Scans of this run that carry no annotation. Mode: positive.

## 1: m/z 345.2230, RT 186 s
187.112	100
86.102	58
201.127	43
129.107	40
142.091	37
72.087	33
141.106	33
212.094	29
169.102	26
84.086	25
127.091	22
166.090	22
147.117	21
329.116	19
120.085	19
110.075	19
132.107	18
170.086	16
130.090	15
188.096	15
136.079	14
229.119	14
155.122	13
169.137	13
152.076	13
146.064	12
211.089	12
200.142	11
143.123	10
283.111	10
70.069	9
131.087	9
183.117	9
311.107	9
88.045	8
215.105	8

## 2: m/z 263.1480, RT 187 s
120.086	100
116.075	24
234.127	21
103.059	13
110.076	8
121.088	8
86.101	7
84.086	6
150.059	6
203.085	5
130.090	5
130.071	5
131.054	4
147.118	4
70.072	4
129.106	3
235.130	3
146.066	3
136.082	3
91.058	2
164.074	2
217.103	2
175.091	2
179.084	2
175.122	2
72.085	2
205.100	2
107.056	2
143.123	2
117.075	1
104.063	1
244.106	1
173.098	1
158.067	1
93.073	1
113.077	1

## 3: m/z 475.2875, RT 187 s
187.148	100
86.102	65
215.142	33
143.122	26
261.148	23
129.107	20
147.117	18
185.096	16
188.152	16
136.081	15
244.098	15
201.127	14
157.103	13
171.117	13
216.102	12
72.087	12
120.085	12
148.064	11
173.132	11
110.076	11
147.080	10
146.063	10
70.070	10
192.070	10
213.092	9
185.168	9
102.059	9
226.086	9
189.128	9
243.136	9
130.091	8
229.119	8
247.115	8
84.086	8
157.137	8
142.128	8

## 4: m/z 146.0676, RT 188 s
128.054	100
146.064	36
129.051	29
91.060	15
117.061	10
105.049	8
118.070	7
130.045	7
101.044	3
103.061	3
119.054	2
95.055	2
92.063	2
75.030	2
127.047	1
77.045	1
90.052	1

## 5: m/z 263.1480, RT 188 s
120.086	100
234.127	27
116.076	25
103.059	13
121.089	12
150.059	7
203.085	7
84.085	6
86.102	5
70.073	5
130.093	4
131.054	4
110.075	4
235.128	4
179.086	3
113.075	2
147.118	2
204.143	2
91.059	2
117.076	1
72.085	1
146.064	1
104.060	1
156.111	1
195.090	1
122.070	1
137.065	1
147.068	1
170.076	1
111.079	1
146.102	1
151.062	1
261.127	1
117.059	1
107.091	1
128.055	1

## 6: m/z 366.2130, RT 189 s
86.102	100
110.076	60
157.139	48
120.086	38
263.143	33
136.081	31
159.081	31
156.080	24
146.065	22
129.107	21
147.117	20
70.071	18
84.086	18
171.117	16
182.085	16
157.101	16
165.058	15
130.092	14
141.108	14
130.071	13
187.076	12
284.174	12
244.169	11
204.137	11
170.065	10
123.047	9
197.132	9
143.121	9
187.150	9
350.206	8
239.152	8
264.147	8
237.105	8
175.124	7
159.120	7
229.123	7

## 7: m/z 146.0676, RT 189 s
128.054	100
146.064	41
129.050	35
91.059	18
117.062	10
105.050	9
118.069	5
130.047	5
101.043	5
95.055	3
119.053	3
103.058	3
75.028	3
127.048	1

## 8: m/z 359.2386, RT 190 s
86.101	100
72.087	42
243.137	41
129.106	39
197.131	30
102.061	30
229.121	27
120.086	27
84.050	24
70.072	24
247.114	23
110.076	22
132.106	21
183.117	20
147.118	19
201.126	19
130.091	19
143.123	19
185.170	18
244.166	17
116.075	16
84.086	15
217.139	15
146.066	15
215.142	13
242.152	13
156.106	10
129.070	10
136.081	10
169.137	9
157.141	8
166.066	8
159.094	8
117.106	7
172.121	7
249.100	7

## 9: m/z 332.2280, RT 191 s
233.154	100
86.102	90
173.133	79
72.087	69
132.107	66
187.148	58
128.112	55
74.066	43
123.049	34
136.080	27
120.085	22
215.143	21
138.097	20
201.128	19
110.077	18
169.139	14
185.169	14
130.091	14
155.123	13
127.093	12
137.066	11
137.083	10
161.065	10
70.072	10
146.063	10
156.082	10
111.096	9
159.096	9
84.087	8
197.131	8
183.119	8
146.123	8
141.145	8
175.082	8
87.107	7
149.065	7

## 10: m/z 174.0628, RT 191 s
128.054	100
146.064	77
132.049	35
129.053	12
118.070	10
104.055	10
147.068	8
91.060	7
117.062	5
105.050	4
77.047	3
86.105	2

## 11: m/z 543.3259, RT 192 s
230.118	100
183.117	18
86.102	17
201.127	11
213.091	11
231.120	11
343.201	8
133.066	7
173.132	7
199.184	7
129.107	6
296.201	6
70.072	6
147.117	6
215.143	5
227.180	5
268.170	5
120.086	5
146.064	5
156.082	4
136.081	4
110.076	4
261.149	4
187.112	4
173.096	4
187.148	3
197.133	3
155.087	3
244.169	3
229.123	3
143.123	3
269.170	3
243.134	3
171.118	3
233.169	3
183.154	3

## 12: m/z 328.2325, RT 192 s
215.143	100
70.072	50
136.081	48
229.159	47
86.102	40
169.138	28
120.086	22
110.076	17
72.087	14
147.118	14
119.054	11
216.146	11
129.107	11
183.155	11
91.060	10
84.086	10
123.050	9
197.132	9
130.090	9
84.051	6
130.070	5
132.109	5
173.133	5
159.096	5
233.152	5
98.064	5
211.150	5
182.055	5
146.065	5
196.150	4
137.082	4
156.083	4
137.029	4
74.066	4
143.120	4
148.117	4

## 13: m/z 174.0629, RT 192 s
128.054	100
146.065	67
132.049	49
129.054	13
118.070	13
104.055	13
91.060	10
147.068	7
105.050	7
117.064	6
77.044	4
130.047	3
133.053	3
95.053	2

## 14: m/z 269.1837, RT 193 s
133.106	100
147.121	66
179.111	56
173.138	54
105.075	51
107.091	47
109.106	45
145.106	43
119.090	42
135.086	41
93.075	40
95.091	36
131.090	35
149.101	32
149.138	32
120.086	30
191.148	29
163.153	29
175.117	28
91.060	27
159.122	27
121.106	26
233.159	25
193.127	25
81.076	24
161.137	23
110.076	21
187.152	20
135.121	20
207.141	19
163.118	19
123.085	18
269.180	18
123.121	16
157.106	16
161.100	16

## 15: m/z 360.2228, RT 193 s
86.102	100
132.107	86
243.138	83
197.132	77
201.128	74
72.087	61
102.060	44
120.086	40
84.050	34
110.076	33
129.108	31
147.117	30
229.124	27
136.082	26
130.091	25
143.122	22
185.170	19
247.115	18
116.075	17
84.088	16
150.062	16
183.116	16
215.140	13
244.142	13
217.139	12
146.064	12
172.120	11
70.071	11
157.138	10
253.098	9
264.161	9
198.136	8
171.117	8
216.130	8
169.137	8
263.143	8

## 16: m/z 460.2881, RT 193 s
173.133	100
147.081	65
86.102	44
201.128	41
130.055	31
260.165	26
243.137	11
136.081	10
174.135	9
203.106	8
171.116	6
231.103	6
242.152	6
129.107	6
229.159	6
199.184	6
143.124	5
229.125	5
148.085	5
110.075	5
202.130	5
197.132	5
120.086	5
215.143	5
187.148	5
84.051	4
185.169	4
157.139	4
147.118	4
101.076	4
261.166	4
132.107	4
128.112	3
116.076	3
87.106	3
72.087	3

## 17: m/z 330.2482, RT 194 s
86.102	100
185.170	67
72.087	38
231.174	18
70.072	15
136.080	15
110.077	13
84.087	12
217.161	12
215.143	10
120.086	10
169.137	10
229.160	9
87.106	9
147.118	8
130.092	8
201.127	8
118.092	6
213.162	6
129.107	6
123.048	5
170.064	5
169.104	5
268.133	4
84.050	4
173.133	4
159.096	4
186.172	4
141.108	4
249.107	4
91.059	4
156.108	4
149.064	3
132.107	3
171.119	3
116.077	3

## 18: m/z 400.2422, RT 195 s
129.107	100
201.127	58
215.143	47
240.138	41
86.102	25
84.087	24
72.087	19
110.076	17
147.117	14
173.097	14
120.085	14
143.122	14
229.122	14
187.112	12
159.096	10
157.138	10
169.101	10
170.065	9
156.107	9
258.145	8
130.092	8
156.082	8
244.171	7
202.129	6
132.086	6
215.105	6
70.071	6
171.117	6
183.153	6
216.146	5
244.135	5
136.081	5
169.139	5
343.237	5
130.071	5
130.111	5

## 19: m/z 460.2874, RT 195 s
86.102	100
173.134	76
120.086	54
201.128	47
136.080	40
147.082	37
185.169	27
129.108	22
130.055	22
229.122	21
110.076	18
143.122	17
187.150	16
171.117	16
199.185	15
183.118	15
203.107	15
213.164	15
147.118	13
260.163	13
70.071	13
72.088	12
165.108	12
323.096	12
215.144	11
102.060	11
159.096	11
84.086	11
197.133	11
243.138	11
130.091	10
201.064	10
189.090	10
242.155	10
228.141	10
84.050	10

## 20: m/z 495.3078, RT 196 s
466.273	100
478.273	40
467.275	33
421.215	31
452.258	30
155.123	30
225.095	21
112.117	18
479.276	15
350.177	15
129.143	14
100.081	12
422.219	11
453.260	10
253.090	10
271.100	8
229.206	7
324.163	7
171.153	7
169.138	6
213.095	6
84.086	6
368.189	6
351.181	5
468.279	5
98.102	5
136.080	4
113.076	4
369.188	4
438.240	4
120.086	4
212.181	4
86.102	4
367.205	4
110.077	4
226.097	4

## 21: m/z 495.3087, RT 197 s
466.272	100
478.273	45
155.123	38
421.215	38
467.275	35
452.257	32
225.095	29
112.117	27
350.178	19
129.143	18
100.081	15
479.276	15
253.089	13
422.218	12
229.206	11
453.260	11
271.100	10
84.086	8
213.095	8
324.163	8
171.154	7
169.138	7
368.188	7
98.101	6
438.241	6
369.187	5
351.179	5
468.278	5
212.181	4
156.126	4
367.206	4
493.283	4
423.225	4
226.098	4
113.076	4
407.235	3

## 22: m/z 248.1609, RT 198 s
225.095	100
155.122	60
112.117	23
210.072	16
84.086	15
107.055	14
131.054	13
226.098	12
113.076	10
119.054	9
120.062	8
182.077	8
91.059	8
103.060	7
179.089	7
207.086	6
197.100	6
156.125	5
211.078	5
104.067	5
129.143	4
110.101	3
229.207	3
163.044	3
154.081	3
178.082	3
197.134	3
105.074	3
153.108	3
169.105	2
181.069	2
121.069	2
212.178	2
98.103	2
223.079	2
147.047	2

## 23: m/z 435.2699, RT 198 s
185.169	100
86.102	97
227.107	85
199.112	80
204.139	68
318.180	49
129.107	43
329.186	34
301.156	32
431.265	28
147.117	27
70.071	27
72.087	25
215.143	25
84.087	23
340.190	22
120.086	19
136.080	19
173.133	18
130.091	17
329.689	16
169.101	15
283.143	13
197.133	13
228.111	13
110.076	13
213.164	13
141.108	12
414.238	12
186.172	11
200.116	11
159.096	11
243.139	11
319.184	10
201.128	9
102.060	9

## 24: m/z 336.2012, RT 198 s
143.123	100
120.086	68
72.087	42
159.097	37
86.102	22
84.087	18
130.089	17
147.117	16
175.081	15
170.063	15
166.092	15
132.086	15
129.107	14
130.071	14
110.076	13
334.216	10
136.080	9
149.065	9
201.127	9
123.049	9
171.117	8
290.228	8
70.072	7
157.104	6
121.090	6
144.086	6
215.142	6
173.134	6
157.139	5
137.065	5
156.082	5
260.203	5
158.068	5
183.120	5
167.087	5
141.106	4

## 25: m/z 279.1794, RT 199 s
86.102	100
120.085	74
166.091	12
84.087	6
103.060	6
87.106	6
69.076	5
167.111	5
130.070	4
191.075	4
110.077	4
121.088	4
147.117	2
163.081	2
146.064	2
164.074	2
132.085	2
131.053	2
157.133	2
159.094	2
262.142	2
189.093	1
148.083	1
105.076	1
188.074	1
137.100	1
170.061	1
209.106	1
166.069	1
107.053	1

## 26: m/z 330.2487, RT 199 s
171.154	100
72.087	92
231.174	19
86.102	19
164.076	12
199.148	12
165.079	11
132.106	11
172.156	9
110.076	6
173.133	6
185.169	6
120.086	6
129.107	6
136.082	5
73.091	4
268.099	4
84.086	3
143.159	3
232.179	2
130.090	2
123.050	2
200.153	2
70.068	2
147.118	2
229.158	2
240.103	2
100.082	2
169.099	1
215.144	1
146.067	1
159.094	1
175.125	1
137.085	1
149.066	1
157.140	1

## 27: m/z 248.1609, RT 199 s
225.095	100
155.123	62
112.117	22
210.071	17
84.086	16
226.099	16
107.054	14
91.060	14
131.054	13
119.054	11
113.077	11
120.062	10
197.100	8
103.059	8
211.077	7
182.078	7
207.085	6
179.089	6
129.143	5
104.066	5
229.205	4
178.083	4
181.070	4
105.075	4
163.043	3
156.125	3
121.070	3
141.075	3
154.082	3
110.103	3
197.063	3
183.082	3
105.049	3
147.049	3
120.086	3
212.177	3

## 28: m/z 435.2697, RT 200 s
86.102	100
185.169	93
227.106	80
199.112	64
204.138	50
129.107	47
169.101	40
147.117	40
318.181	37
120.086	36
215.144	33
84.086	32
70.072	29
431.263	28
301.155	28
141.108	27
130.091	27
197.132	25
329.185	23
136.081	21
340.188	16
377.209	16
186.171	16
159.098	15
177.058	15
228.107	14
173.132	14
329.688	14
72.086	13
178.062	12
187.146	12
283.143	12
110.075	12
213.164	11
258.149	11
414.236	11

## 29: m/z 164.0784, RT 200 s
164.075	100
122.065	87
118.070	36
146.065	35
94.070	28
91.060	25
104.055	22
117.062	13
119.054	12
136.081	11
105.050	8
128.055	5
116.054	5
134.064	5
123.067	4
93.062	4
95.054	4
110.065	4
77.045	2
162.059	2
144.050	2
147.067	2
89.044	2
92.063	2
108.085	2
129.051	2
135.072	2
95.072	2
103.059	2
133.057	1
147.049	1
120.051	1
112.042	1
94.034	1
130.043	1

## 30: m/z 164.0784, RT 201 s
164.075	100
122.065	90
118.070	46
94.070	40
146.065	34
104.055	30
91.060	30
119.054	15
117.062	13
136.081	12
105.051	11
123.068	6
128.054	6
116.054	6
93.063	5
134.064	5
95.054	4
162.059	4
77.044	4
110.064	4
119.072	3
129.051	3
147.067	3
135.074	3
144.049	2
89.044	2
92.060	2
107.054	2
108.085	2
95.072	1
106.069	1
103.061	1
120.021	1
94.038	1
137.084	1
101.045	1

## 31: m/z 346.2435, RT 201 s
187.149	100
86.102	31
142.127	23
143.123	12
101.076	10
120.085	9
188.153	8
130.091	6
74.066	6
129.105	4
147.116	4
110.076	4
84.086	4
215.142	4
124.116	3
126.097	3
156.081	3
136.082	3
84.051	3
159.093	3
169.137	3
240.105	3
87.106	3
282.210	3
201.111	3
157.107	2
186.082	2
126.133	2
111.078	2
70.071	2
140.077	2
227.072	2
123.049	2
169.103	2
283.214	2
102.060	2

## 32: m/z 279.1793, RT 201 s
120.086	100
86.101	72
84.087	25
110.077	23
130.092	13
107.053	12
163.048	11
103.060	11
70.070	10
72.088	9
193.047	9
136.089	8
206.127	8
192.081	8
121.089	7
105.050	7
225.093	7
131.055	7
157.111	7
262.150	7
123.053	7
98.066	6
87.104	6
105.074	6
147.047	6
166.090	6
149.064	6
132.086	6
166.066	6
191.077	6
69.076	6
130.070	6
116.077	5
165.074	5
135.049	5
162.062	5

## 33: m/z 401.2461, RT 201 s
86.102	100
159.097	53
317.178	49
271.173	48
289.184	34
110.076	33
120.086	32
147.117	27
199.184	25
243.177	22
156.082	21
129.107	21
130.092	20
245.193	18
143.121	18
136.080	18
229.159	17
201.127	17
299.168	17
170.064	16
185.134	16
333.195	16
227.183	14
225.166	13
253.164	13
243.112	13
72.087	13
84.087	13
84.050	13
290.185	12
160.098	12
173.132	12
288.174	12
244.177	11
171.120	11
95.090	11

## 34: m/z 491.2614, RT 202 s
279.137	100
280.140	18
86.102	18
185.170	16
70.072	14
236.132	10
466.271	10
120.086	6
155.123	5
235.110	5
421.213	4
478.274	4
488.276	4
213.163	4
136.080	4
225.095	3
169.140	3
182.086	3
143.123	3
129.108	3
452.256	3
346.129	3
265.089	3
187.149	3
72.087	3
222.115	3
201.128	3
147.118	2
237.131	2
112.117	2
244.168	2
173.134	2
215.142	2
229.206	2
171.118	2
233.133	2

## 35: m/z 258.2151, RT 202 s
240.200	100
222.189	41
241.204	10
81.076	6
95.091	5
223.193	5
70.072	4
121.106	2
109.106	2
194.195	2
123.122	2
105.076	2
107.091	2
147.121	2
98.102	1
242.206	1
84.087	1
145.106	1
79.060	1
93.075	1
119.089	1
256.195	1
140.113	1
212.170	1
220.174	1

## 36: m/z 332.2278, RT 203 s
173.133	100
86.102	56
128.112	14
120.086	11
110.076	9
174.135	9
72.086	8
123.049	7
132.106	6
84.087	5
149.065	5
87.105	4
130.092	4
171.155	4
136.082	3
147.118	3
129.111	3
105.073	3
170.063	3
313.121	3
87.061	3
143.122	3
185.170	3
160.093	3
201.128	3
121.070	3
70.072	2
231.176	2
159.096	2
245.188	2
175.128	2
127.095	2
130.072	2
103.059	2
166.065	2
219.137	2

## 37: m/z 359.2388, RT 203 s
86.102	100
200.144	61
155.123	46
141.107	43
183.117	43
159.096	34
166.091	33
129.107	28
187.112	27
84.086	25
201.127	24
212.096	22
110.076	21
147.117	20
70.072	18
120.085	17
229.125	17
72.088	16
182.085	15
132.107	15
229.160	14
132.084	14
130.092	13
246.149	13
188.076	13
138.095	12
143.122	11
146.067	9
136.081	9
199.112	9
104.058	9
255.119	9
170.065	8
169.138	7
255.072	7
110.028	7

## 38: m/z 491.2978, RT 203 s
279.137	100
86.102	48
265.091	45
155.122	36
120.086	35
466.272	28
70.071	23
280.143	21
229.206	20
185.169	20
136.081	20
236.132	16
251.074	16
84.086	16
110.076	15
129.107	15
72.088	15
464.257	14
169.137	14
235.113	14
346.128	14
147.117	13
215.089	13
478.274	13
112.117	13
201.130	12
225.096	11
197.134	11
130.092	11
476.257	10
433.129	10
488.278	9
199.113	9
244.170	9
266.093	9
129.145	9

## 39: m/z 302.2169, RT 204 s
86.102	100
143.123	89
132.106	20
189.128	6
87.106	6
218.157	5
144.126	5
171.117	4
120.086	4
69.077	3
102.096	3
84.088	2
202.113	2
75.062	2
216.126	2
129.108	2
107.055	2
110.077	2
123.122	1
115.044	1
81.076	1
219.163	1
133.111	1
130.093	1
166.982	1
159.070	1
195.011	1
145.053	1
190.131	1

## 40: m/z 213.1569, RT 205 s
135.122	100
93.075	27
79.060	15
107.091	15
133.106	10
91.059	8
136.125	6
105.050	5
149.136	5
97.070	4
81.075	4
105.075	4
95.055	4
83.055	4
177.132	3
125.064	3
111.085	3
153.131	2
77.044	2
107.055	2
119.090	2
131.090	2
139.082	2
159.124	2
121.107	2
121.069	2
135.088	1
117.073	1

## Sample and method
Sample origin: Mus musculus
Mass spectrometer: impact
Preparation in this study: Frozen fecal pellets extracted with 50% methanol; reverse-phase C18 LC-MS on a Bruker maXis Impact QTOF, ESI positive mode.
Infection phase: post
Method: LC-MS C18 positive ESI, maXis Impact
Time: day 64 post-infection
Extract: 50% methanol
Treatment: Trypanosoma cruzi infection (CL+Luc)
Health: Chagas disease (infected)
Material: feces
Latitude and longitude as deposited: 32.84 N, 117.26 W
Repository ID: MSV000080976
